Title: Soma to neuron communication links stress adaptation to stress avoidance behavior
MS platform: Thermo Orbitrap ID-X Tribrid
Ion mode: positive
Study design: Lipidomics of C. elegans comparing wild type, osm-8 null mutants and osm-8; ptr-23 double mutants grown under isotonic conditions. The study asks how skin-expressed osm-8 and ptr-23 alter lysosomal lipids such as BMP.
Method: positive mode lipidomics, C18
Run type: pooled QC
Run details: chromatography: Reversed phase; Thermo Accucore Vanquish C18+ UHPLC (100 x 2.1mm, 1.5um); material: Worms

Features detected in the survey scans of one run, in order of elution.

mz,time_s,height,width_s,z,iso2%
796.5361,673,2.9e5,12,1,-
793.5719,673,2.5e5,11,-,-
390.2487,673,2.5e5,14,1,-
348.2380,673,1.6e5,11,-,-
818.5668,674,1.8e6,11,1,-
854.6378,674,1.5e6,9,1,17
744.5542,674,4.2e5,11,1,-
780.5512,676,1.2e6,11,1,-
816.6223,676,9.2e5,9,1,15
748.5279,676,3.8e5,9,1,-
1486.0845,676,3.3e5,11,1,48
819.5875,676,2.7e5,6,-,-
774.5036,677,2.4e5,9,1,-
742.5364,677,2.1e5,9,1,-
1478.1145,677,1.8e5,6,-,-
783.0699,677,1.7e5,11,-,-
717.5907,679,1.4e6,9,1,12
778.5381,679,1.0e6,17,1,-
784.6229,679,5.9e5,15,1,-
1442.0222,679,2.1e5,9,1,-
784.5103,680,2.7e5,9,-,-
1474.0842,682,1.1e6,12,1,51
785.5405,682,5.2e5,11,-,-
1498.0841,682,2.4e5,9,1,-
885.7061,682,1.7e5,11,1,-
784.5469,683,1.1e6,9,1,-
784.6324,683,1.1e6,12,1,-
680.5246,683,9.0e5,14,1,16
784.6590,683,2.4e5,11,-,-
1187.3651,683,1.9e5,8,2,-
1492.1313,685,9.1e5,8,1,38
1436.0687,685,3.1e5,11,1,37
871.6892,685,2.8e5,14,1,-
784.5231,685,2.8e5,15,1,-
822.5405,685,2.0e5,14,1,-
776.5690,685,1.8e5,9,2,-
768.5514,687,1.4e6,14,1,-
795.5735,687,5.3e5,12,2,-
804.6223,688,7.2e5,14,1,16
828.5508,690,2.3e5,8,1,-
864.6226,691,2.5e5,9,1,-
1448.0700,693,1.8e5,8,1,50
1486.0848,696,6.1e5,9,1,51
759.5269,696,3.0e5,9,-,-
770.0611,696,2.8e5,9,1,-
845.6740,696,2.6e5,9,1,-
796.5259,696,1.9e5,11,1,-
859.6905,696,1.6e5,12,1,-
758.6054,699,4.1e5,12,1,-
1498.0847,699,2.7e5,6,1,-
614.5721,699,2.4e5,8,-,-
844.5821,699,1.6e5,24,1,-
794.5670,700,7.1e5,9,-,-
830.6379,700,4.7e5,9,1,-
778.5729,700,1.8e5,9,1,-
751.6195,702,5.0e5,8,1,-
436.3422,702,4.4e5,12,-,-
782.5700,702,4.2e5,9,1,-
750.5435,702,2.0e5,9,1,-
392.2645,702,1.9e5,12,-,-
432.2956,702,1.6e5,23,-,-
390.2488,703,3.1e5,24,1,-
404.2643,703,2.8e5,23,1,-
448.2906,703,2.4e5,23,-,-
408.2593,703,2.4e5,12,-,-
334.2225,703,2.3e5,24,-,-
604.4939,703,2.1e5,8,-,-
788.5201,703,2.1e5,8,-,-
464.2855,703,1.8e5,12,-,-
413.2663,703,1.8e5,11,-,-
374.2538,703,1.6e5,21,-,-
434.2749,703,1.5e5,12,-,-
818.5669,705,1.2e6,9,1,-
644.6193,705,8.3e5,8,1,-
854.6381,705,8.2e5,9,1,19
690.5072,705,6.6e5,9,-,-
744.5544,705,6.3e5,9,1,-
720.5541,705,5.7e5,9,1,-
621.5432,705,5.1e5,8,1,-
628.5513,705,4.6e5,8,1,-
406.2436,705,3.4e5,23,1,-
792.5518,705,2.2e5,11,-,-
433.4769,706,1.8e6,9,1,6
599.5612,706,1.5e6,9,1,10
671.5938,706,8.4e5,6,1,-
547.3996,706,5.0e5,8,1,-
856.5823,706,4.0e5,12,1,-
1409.1176,706,3.9e5,8,1,-
451.4875,706,3.7e5,8,1,-
892.6536,706,3.1e5,11,1,-
642.6032,706,2.4e5,9,-,-
1431.0996,706,2.4e5,6,-,-
635.5222,708,1.1e6,9,1,8
700.6454,708,6.4e5,8,1,13
1243.0994,708,2.6e5,6,1,-
714.6605,708,2.3e5,9,1,-
1374.1499,708,2.0e5,6,-,-
828.6219,708,1.6e5,6,1,-
441.4666,709,9.6e5,9,1,-
656.5825,709,8.9e5,9,1,-
